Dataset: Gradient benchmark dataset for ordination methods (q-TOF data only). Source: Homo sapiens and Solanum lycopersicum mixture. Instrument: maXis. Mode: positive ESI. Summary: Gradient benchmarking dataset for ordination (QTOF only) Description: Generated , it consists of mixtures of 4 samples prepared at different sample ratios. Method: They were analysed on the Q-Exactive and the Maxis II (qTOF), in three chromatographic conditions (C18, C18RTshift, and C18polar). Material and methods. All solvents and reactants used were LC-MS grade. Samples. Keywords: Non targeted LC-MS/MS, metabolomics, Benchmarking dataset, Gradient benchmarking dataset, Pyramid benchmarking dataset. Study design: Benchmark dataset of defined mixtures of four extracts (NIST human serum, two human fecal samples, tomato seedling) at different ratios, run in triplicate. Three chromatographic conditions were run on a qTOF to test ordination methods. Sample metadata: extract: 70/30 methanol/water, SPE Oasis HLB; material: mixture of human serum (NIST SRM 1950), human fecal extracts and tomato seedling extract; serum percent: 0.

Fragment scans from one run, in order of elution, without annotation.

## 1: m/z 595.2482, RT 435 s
182.997|13 264.971|37 282.981|47 300.990|45 313.205|18 331.217|17 369.231|12 375.025|11 535.237|9 595.248|100

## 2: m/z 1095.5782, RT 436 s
191.002|7 239.237|25 240.238|4 313.273|12 539.289|100 540.292|27 541.291|7

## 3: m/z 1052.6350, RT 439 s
104.107|10 184.073|37 353.267|10 496.340|100 497.342|20 579.280|10

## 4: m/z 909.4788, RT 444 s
141.054|10 173.088|7 293.219|6 313.277|7 339.290|22 595.246|14 596.256|7 631.252|8 681.341|16 909.481|100

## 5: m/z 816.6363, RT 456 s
126.127|4 147.115|4 161.136|6 239.233|9 255.211|8 487.374|4 501.352|5 798.624|6 799.619|5 816.632|100

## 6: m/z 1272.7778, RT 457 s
155.067|10 173.082|11 217.112|7 239.239|6 273.215|11 398.342|6 401.288|22 416.356|24 417.357|9 1272.785|100

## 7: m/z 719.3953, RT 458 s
193.120|2 211.130|2 251.129|3 469.207|10 470.207|2 491.197|2 491.261|27 492.268|3 493.261|2 719.396|100

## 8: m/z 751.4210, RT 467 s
165.089|6 250.158|4 283.113|4 283.150|9 415.193|4 491.260|20 492.267|4 501.238|13 502.246|4 751.423|100

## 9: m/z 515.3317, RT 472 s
123.045|4 171.115|3 293.209|3 349.169|4 367.182|6 479.319|5 497.322|35 498.326|13 513.331|4 515.329|100

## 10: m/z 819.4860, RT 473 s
125.963|5 297.117|5 351.211|5 491.265|13 492.251|5 535.293|5 569.302|8 817.419|5 817.469|16 819.486|100

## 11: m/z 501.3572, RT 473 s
135.117|7 257.018|12 329.176|6 337.267|31 415.318|19 416.318|5 469.368|12 499.282|10 499.373|59 501.355|100

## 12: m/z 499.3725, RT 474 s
184.075|14 337.273|52 385.310|8 415.322|13 416.326|7 469.366|28 470.363|11 497.326|6 497.353|7 499.377|100

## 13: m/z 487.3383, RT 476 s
105.074|4 113.100|4 203.180|4 209.076|4 227.089|4 337.271|12 419.178|7 485.339|5 485.434|6 487.343|100

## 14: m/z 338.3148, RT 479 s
254.287|5 268.300|100 269.304|26 310.321|7 338.316|54

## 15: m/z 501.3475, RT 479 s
202.054|19 227.958|21 241.064|20 299.138|41 327.291|18 337.269|100 338.272|40 415.310|20 498.362|19 499.374|87

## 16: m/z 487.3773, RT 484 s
163.141|6 173.126|7 177.163|28 187.145|11 233.149|5 401.170|7 419.179|12 420.180|10 485.358|40 487.374|100

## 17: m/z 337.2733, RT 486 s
109.100|15 110.076|6 232.114|5 252.189|6 254.277|7 261.100|5 268.300|100 269.295|8 314.081|5 331.220|6

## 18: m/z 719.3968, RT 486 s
133.102|3 203.068|3 255.129|4 258.089|3 421.233|3 441.174|19 442.183|4 519.291|12 520.293|5 719.398|100

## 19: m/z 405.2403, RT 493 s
109.103|15 112.999|100 145.103|8 151.079|9 165.159|7 169.028|90 177.087|12 191.108|8 201.165|7 337.204|9

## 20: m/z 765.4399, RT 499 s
184.070|8 297.164|11 477.233|5 491.257|12 492.263|8 515.245|9 663.374|7 762.438|6 763.423|10 765.437|100

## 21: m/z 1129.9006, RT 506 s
149.132|9 163.149|6 177.160|6 195.139|12 249.187|9 263.200|7 323.271|13 341.285|22 359.295|100 360.298|29

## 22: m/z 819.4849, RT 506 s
121.105|4 358.285|3 417.298|5 443.344|5 519.292|6 541.263|13 542.260|6 816.459|6 817.465|9 819.485|100

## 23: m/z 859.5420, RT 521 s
107.048|3 117.072|2 147.074|3 181.111|3 287.149|3 311.258|3 517.294|3 856.534|2 859.539|100

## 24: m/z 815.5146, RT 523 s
175.108|1 184.072|3 185.078|1 459.227|2 460.213|1 517.300|3 521.229|1 812.438|1 813.433|1 815.512|100

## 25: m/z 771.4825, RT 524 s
121.102|4 135.117|2 146.975|2 183.997|2 184.044|2 220.986|2 283.173|2 353.159|2 501.227|2 771.487|100

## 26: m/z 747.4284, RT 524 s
133.087|3 211.135|2 335.262|4 469.202|10 519.290|17 520.297|6 744.420|3 744.465|3 745.492|3 747.428|100

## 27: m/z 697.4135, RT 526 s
135.081|1 158.091|1 184.072|1 209.120|1 292.236|1 353.207|1 611.283|1 639.408|2 640.411|2 697.414|100

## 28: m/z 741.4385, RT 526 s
193.125|1 240.138|1 321.234|1 335.252|1 336.258|1 353.152|1 389.183|1 655.359|1 684.437|1 741.440|100

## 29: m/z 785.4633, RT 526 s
184.071|12 367.178|1 473.194|1 490.329|1 524.364|1 664.366|2 665.375|2 727.458|3 728.463|2 785.466|100

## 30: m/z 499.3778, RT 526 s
188.149|6 191.181|8 200.982|13 218.994|5 228.978|6 469.363|29 470.362|8 497.335|13 497.376|7 499.375|100

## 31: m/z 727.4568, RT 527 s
105.075|2 184.073|3 193.119|2 211.131|4 308.155|2 335.260|5 336.258|2 491.259|2 545.393|2 727.460|100

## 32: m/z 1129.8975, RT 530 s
323.273|5 341.284|15 359.294|100 360.297|25

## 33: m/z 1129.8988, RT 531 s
323.272|5 341.283|14 359.294|100 360.297|25

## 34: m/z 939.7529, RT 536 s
339.220|26 340.224|5 357.231|54 358.235|10 375.241|8 639.487|100 640.490|38 641.493|9

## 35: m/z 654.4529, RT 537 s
299.113|13 334.162|15 336.175|100 337.180|63 338.184|10 339.183|25 354.190|20 355.191|54 356.196|12 357.194|10

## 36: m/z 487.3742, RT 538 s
99.085|1 119.089|2 123.038|2 165.090|2 313.263|1 339.221|4 351.179|2 357.240|2 485.369|6 487.374|100

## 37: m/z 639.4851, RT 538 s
321.209|18 322.214|4 339.219|94 340.224|19 357.230|100 358.235|18 375.241|12 376.243|5 639.485|12

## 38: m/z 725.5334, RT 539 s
113.000|13 169.026|100 170.029|7 187.036|14 239.240|5 313.274|99 314.275|20 407.254|19 429.293|5

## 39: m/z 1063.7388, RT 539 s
449.195|23 463.212|100 464.215|20 481.227|19 504.251|6 507.244|7 745.459|9 763.480|77 764.480|25 765.486|7

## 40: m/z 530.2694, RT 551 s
109.103|10 225.046|11 349.173|21 361.185|10 473.345|20 494.246|11 512.258|100 513.265|52 514.269|10 515.262|56

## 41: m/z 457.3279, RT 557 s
109.103|9 145.100|9 149.097|34 165.091|77 175.142|9 189.166|12 321.275|8 413.235|9 455.316|14 457.326|100

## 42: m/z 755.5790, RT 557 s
184.075|8 321.238|49 322.241|11 455.312|9 456.319|5 457.328|100 458.332|30 459.335|6

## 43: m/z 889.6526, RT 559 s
455.260|4 455.314|36 456.321|24 457.328|100 458.332|29 459.335|7 886.469|6

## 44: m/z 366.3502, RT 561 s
130.982|5 160.121|6 210.075|4 296.329|100 297.337|19 338.350|5 339.213|6 366.349|38

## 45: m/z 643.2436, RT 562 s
321.238|4 343.172|5 343.221|100 344.226|30 345.204|6 355.208|5 361.230|4 495.165|5 583.223|10 584.219|9

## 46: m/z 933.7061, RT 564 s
337.205|11 355.215|29 356.219|5 373.226|5 635.455|100 636.459|38 637.461|7

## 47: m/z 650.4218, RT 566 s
215.057|18 271.083|17 350.155|31 352.173|15 353.177|25 355.178|15 370.188|20 371.188|100 372.190|20 373.188|41

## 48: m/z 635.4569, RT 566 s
184.074|7 337.205|40 338.208|8 355.215|100 356.220|17 373.227|20 635.452|11

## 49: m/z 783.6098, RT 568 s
184.072|10 321.273|7 483.245|8 483.346|5 484.352|49 485.358|100 486.362|29 487.374|5

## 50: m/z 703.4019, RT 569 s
184.072|4 307.225|4 363.283|4 403.280|6 405.254|4 453.210|15 454.213|4 491.259|20 492.267|4 703.402|100

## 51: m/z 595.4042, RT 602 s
317.178|100 318.182|24 335.189|35 336.191|6

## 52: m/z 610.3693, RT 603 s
243.070|13 276.084|14 282.106|14 289.091|21 328.110|13 330.129|27 331.142|17 332.143|100 333.147|68 334.154|15

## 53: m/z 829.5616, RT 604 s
267.117|6 277.214|8 426.271|55 427.281|100 428.285|16 461.198|6 476.220|6 545.295|6 827.490|18 829.562|18

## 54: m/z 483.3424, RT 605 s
144.110|5 151.075|6 293.183|9 311.190|15 319.261|52 320.268|7 321.276|18 329.201|12 330.208|5 483.349|100

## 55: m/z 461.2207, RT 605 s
137.098|5 149.098|8 164.082|11 165.091|100 166.093|8 179.070|7 205.122|11 426.344|6 442.343|5

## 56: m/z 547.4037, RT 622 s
293.178|26 294.182|6 311.189|100 312.194|15 329.200|19 330.204|5 334.205|4

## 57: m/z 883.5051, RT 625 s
305.983|3 437.194|4 438.185|3 501.351|3 627.266|8 628.272|4 659.361|5 660.371|4 721.450|4 883.500|100

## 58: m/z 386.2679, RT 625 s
131.056|7 135.044|100 136.046|20 145.069|13 161.097|6 185.007|8 203.019|9 252.267|11 264.234|8 270.288|6

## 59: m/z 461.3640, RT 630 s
165.091|86 166.097|20 203.106|100 207.031|17 223.063|42 225.043|66 281.053|20 285.011|14 299.061|66 444.359|13

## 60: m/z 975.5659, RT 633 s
97.030|2 97.099|2 142.026|4 303.190|2 334.254|3 353.265|3 517.352|3 681.347|5 697.351|5 975.567|100

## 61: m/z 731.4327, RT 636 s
184.073|17 335.258|4 453.207|8 455.220|2 519.296|22 520.232|2 520.296|9 569.380|2 729.362|2 731.435|100

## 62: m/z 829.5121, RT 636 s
173.131|3 333.198|10 334.207|3 374.303|4 389.194|3 519.293|19 520.299|5 551.280|7 827.483|28 829.510|100

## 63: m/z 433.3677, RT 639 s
123.081|8 151.074|100 152.078|11 177.088|7 191.107|12 205.120|7

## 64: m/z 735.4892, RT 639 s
165.090|35 166.094|10 179.046|40 184.072|52 189.033|9 205.126|9 233.065|16 308.090|52 732.440|22 735.485|100

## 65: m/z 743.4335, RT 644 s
184.071|2 247.128|2 281.175|1 335.255|1 441.287|1 465.208|12 466.211|2 519.290|21 520.292|5 743.435|100

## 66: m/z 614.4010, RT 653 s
255.068|12 275.077|12 277.092|23 278.094|22 291.102|11 295.101|24 332.150|17 333.154|10 334.161|100 335.163|42

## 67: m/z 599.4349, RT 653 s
319.195|65 320.197|9 337.205|100 338.209|15

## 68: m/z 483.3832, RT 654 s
131.090|5 191.992|4 201.159|5 225.126|4 235.138|6 321.275|25 322.276|4 337.200|4 481.358|28 483.382|100

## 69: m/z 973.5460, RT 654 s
335.167|5 336.170|11 337.171|16 339.164|6 410.208|4 682.340|4 695.325|5 970.579|10 971.569|7 973.552|100

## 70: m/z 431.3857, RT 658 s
121.099|5 149.095|100 150.099|17 174.103|5 175.112|5 189.129|45 190.130|9 203.140|6

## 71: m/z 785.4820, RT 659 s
184.073|100 185.075|8 491.266|7 785.479|31

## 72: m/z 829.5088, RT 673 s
165.090|1 184.074|3 319.190|1 333.205|3 335.258|2 519.294|15 551.287|12 552.282|2 553.282|1 829.508|100

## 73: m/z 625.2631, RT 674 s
475.993|5 477.990|7 540.007|17 541.009|6 558.018|5 622.029|100 623.032|35

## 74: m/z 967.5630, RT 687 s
261.220|6 323.136|6 711.329|6 967.561|100

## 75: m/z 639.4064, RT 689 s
109.103|8 163.107|8 177.090|6 543.390|5 547.336|12 548.339|6 621.395|13 622.396|5 637.388|6 639.401|100

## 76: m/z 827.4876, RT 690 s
123.047|5 193.082|7 278.170|4 415.297|5 443.248|4 519.292|18 547.253|4 549.260|6 825.466|17 827.489|100

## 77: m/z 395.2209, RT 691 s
143.001|35 148.961|33 170.996|29 173.011|55 174.990|100 176.986|30 177.004|32 185.009|35 189.006|97 313.165|31

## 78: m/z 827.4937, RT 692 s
331.187|3 335.263|2 519.291|12 520.301|5 549.271|10 550.271|2 551.282|1 665.440|1 825.471|3 827.490|100

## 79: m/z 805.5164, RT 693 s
146.982|64 184.074|97 313.205|28 331.214|31 335.258|27 621.489|72 622.491|21 745.466|24 746.479|21 805.508|100

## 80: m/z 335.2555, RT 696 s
81.073|5 95.086|8 109.103|6 295.195|26 313.207|11 314.202|7 331.214|18 335.257|100

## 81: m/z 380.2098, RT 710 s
130.998|41 142.999|51 170.994|37 174.990|63 181.053|37 185.011|65 187.005|39 189.005|100 199.026|51 203.020|46

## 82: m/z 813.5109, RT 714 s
184.073|61 185.076|4 440.319|3 441.327|3 519.289|16 520.296|4 535.284|8 536.294|5 811.602|3 813.514|100

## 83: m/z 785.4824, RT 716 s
184.073|100 185.075|8 491.262|12 492.266|5 535.289|7 785.483|69

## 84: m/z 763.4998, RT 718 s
121.102|5 147.116|5 184.074|100 185.079|11 307.224|23 308.224|8 335.257|4

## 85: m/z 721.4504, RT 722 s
163.066|2 247.133|5 313.268|2 381.285|2 440.301|3 465.213|7 497.308|18 498.316|6 719.393|4 721.452|100

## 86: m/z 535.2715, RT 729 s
223.064|9 225.043|17 266.996|8 281.052|4 285.009|20 299.063|13 355.070|19 476.261|5 507.275|5 535.270|100

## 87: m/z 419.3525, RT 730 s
137.060|100 138.065|16 149.098|5 163.074|18 177.091|86 178.093|8 191.108|41 192.111|5

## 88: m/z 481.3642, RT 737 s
205.123|3 228.233|3 228.875|4 237.107|5 283.259|7 317.259|3 479.344|4 481.365|100

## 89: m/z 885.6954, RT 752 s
454.341|100 455.347|39 456.352|8 885.687|15

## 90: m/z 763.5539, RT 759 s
184.073|100 185.072|5 186.079|5 309.256|16 337.256|5 355.263|24 356.267|4 373.272|7 374.279|5

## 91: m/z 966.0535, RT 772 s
261.221|32 335.150|57 335.256|100 336.262|33 497.307|43 571.239|23 659.366|26 831.453|39 833.444|22 962.571|35

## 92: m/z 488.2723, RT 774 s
97.028|16 119.085|8 158.994|9 189.004|9 201.011|7 317.179|100 318.182|33 335.188|47 335.261|18 336.190|10

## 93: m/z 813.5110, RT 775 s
184.074|77 185.075|7 519.295|13 520.296|8 535.291|6 811.605|4 813.513|100

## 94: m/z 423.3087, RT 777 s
116.985|25 147.011|27 148.963|35 173.011|36 174.990|100 185.010|29 189.008|66 191.022|29 199.025|25 423.305|48

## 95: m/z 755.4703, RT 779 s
146.983|5 184.073|100 423.310|4 477.249|4 491.261|13 505.286|6 755.471|61

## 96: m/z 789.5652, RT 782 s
125.003|3 173.134|3 184.073|59 185.077|6 335.260|6 397.266|7 415.281|4 771.541|3 787.535|4 789.564|100

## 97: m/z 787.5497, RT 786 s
184.072|100 185.077|13 395.258|6 787.547|79

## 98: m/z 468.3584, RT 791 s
142.979|5 155.011|4 160.077|10 165.094|7 186.063|30 187.066|4 204.077|5 215.130|4 305.284|19 468.357|100

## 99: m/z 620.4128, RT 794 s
331.954|9 393.970|20 413.976|13 415.973|14 455.987|18 475.993|21 477.989|43 540.006|100 541.008|11 558.019|34

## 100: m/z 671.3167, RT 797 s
286.028|27 306.278|100 307.285|24 318.054|13 335.187|26 525.285|15 551.263|24 552.274|12 611.282|24 627.317|15

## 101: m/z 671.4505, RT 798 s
286.027|17 306.279|63 307.279|21 318.053|16 335.185|62 391.204|31 551.265|23 611.281|16 627.322|21 671.449|100

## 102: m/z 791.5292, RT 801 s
123.084|7 184.072|100 185.078|13 317.206|8 414.260|8 545.425|8 788.522|11 788.558|19 789.562|48 791.531|72

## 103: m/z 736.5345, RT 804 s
184.073|5 482.306|1 592.434|6 593.442|2 610.450|4 611.451|2 717.453|1 717.523|4 718.522|3 736.533|100

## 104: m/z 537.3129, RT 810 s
256.261|97 257.274|6 262.251|18 274.274|8 282.273|10 283.263|59 284.292|63 302.306|7 311.293|85 537.307|100

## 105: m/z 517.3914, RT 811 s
195.101|5 201.163|5 271.106|6 291.075|16 347.144|11 403.199|12 404.209|7 459.268|7 515.352|7 517.384|100

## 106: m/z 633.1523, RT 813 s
223.064|7 225.046|8 285.004|7 287.010|8 299.065|7 301.058|7 357.067|14 358.066|7 361.025|6 633.149|100

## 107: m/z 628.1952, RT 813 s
223.063|56 225.042|36 266.999|14 285.009|43 299.061|47 300.061|12 355.070|100 356.070|30 357.068|16 359.027|25

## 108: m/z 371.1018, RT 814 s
149.046|17 266.999|55 267.999|14 268.978|38 281.054|11 283.033|17 285.009|100 286.007|25 287.008|24 299.063|31

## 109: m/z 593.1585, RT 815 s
142.938|39 149.047|29 221.085|32 239.096|45 267.000|36 285.007|100 299.061|72 355.070|86 356.072|28 357.066|31

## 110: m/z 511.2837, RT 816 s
123.043|5 139.038|5 142.938|100 197.083|5 256.263|26 257.270|10 275.283|7 283.260|10 284.260|6

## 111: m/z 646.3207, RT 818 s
115.963|44 156.990|25 195.922|31 213.931|65 215.926|20 231.941|100 233.936|23 236.947|53 254.958|27 423.254|17

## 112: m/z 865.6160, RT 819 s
109.100|4 142.937|6 184.073|6 231.063|4 264.270|21 265.270|9 282.277|7 369.351|6 520.508|6 865.622|100

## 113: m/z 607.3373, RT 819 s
459.217|5 460.224|12 461.231|13 462.237|4 505.223|5 519.241|4 547.270|100 548.273|39 549.278|7 575.271|5

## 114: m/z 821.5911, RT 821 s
184.068|8 283.028|6 560.503|5 821.597|100

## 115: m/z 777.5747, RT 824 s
95.085|4 124.085|5 133.092|7 146.981|5 164.924|6 184.076|5 277.217|5 597.486|7 651.473|4 777.570|100

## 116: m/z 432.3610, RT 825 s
135.081|6 151.076|34 152.082|13 163.110|7 164.083|28 189.089|15 191.106|100 192.112|8 203.108|4 205.120|5

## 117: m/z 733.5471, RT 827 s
173.128|5 184.072|62 185.077|6 264.265|4 309.257|6 310.257|5 335.260|4 355.260|5 430.289|5 733.541|100

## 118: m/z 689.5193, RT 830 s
93.070|6 165.133|4 264.269|8 337.265|4 575.500|28 576.509|11 686.451|4 687.445|6 687.522|4 689.517|100
